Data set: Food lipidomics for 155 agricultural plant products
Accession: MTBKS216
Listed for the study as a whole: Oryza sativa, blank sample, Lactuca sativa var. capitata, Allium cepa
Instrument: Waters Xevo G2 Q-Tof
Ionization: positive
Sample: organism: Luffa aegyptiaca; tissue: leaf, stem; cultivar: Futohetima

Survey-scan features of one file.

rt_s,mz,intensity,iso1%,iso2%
614,689.4845,4.0e2,-,-
614,1076.9322,3.7e2,-,-
614,151.1228,5.4e2,-,-
614,1077.9533,3.4e2,-,-
614,1090.9388,1.4e3,70,29
614,871.5816,1.3e3,-,-
614,114.0901,5.4e2,-,-
614,714.5111,4.2e2,-,-
615,183.1507,8.8e2,-,-
615,167.0328,5.8e2,-,-
615,450.3557,4.7e2,-,-
615,748.6011,3.3e2,-,-
615,690.5181,5.2e2,-,-
615,184.1441,4.9e2,-,-
615,279.1657,4.6e2,-,-
615,908.8638,5.9e2,-,-
615,207.1586,4.6e2,-,-
615,909.8557,4.2e2,-,-
615,338.3488,3.5e2,-,-
616,129.1021,6.1e2,-,-
616,114.0937,4.9e2,-,-
616,712.4763,4.3e2,-,-
616,1576.4423,4.0e2,-,-
616,747.6135,3.6e2,-,-
616,1062.8972,4.4e2,-,-
616,142.1202,3.7e2,-,-
616,1089.9377,1.0e3,-,-
616,392.2849,5.1e2,-,-
616,536.4361,9.7e2,-,-
616,893.5510,6.8e2,80,-
616,169.1265,6.4e2,-,-
616,207.1626,4.0e2,-,-
616,163.1368,3.5e2,-,-
616,338.3357,3.2e2,-,-
617,1090.9550,8.9e2,-,-
617,129.1050,6.2e2,-,-
617,1138.7818,3.3e2,-,-
617,936.8881,3.1e2,-,-
617,1575.4285,5.6e2,-,-
617,1051.8911,5.6e2,-,-
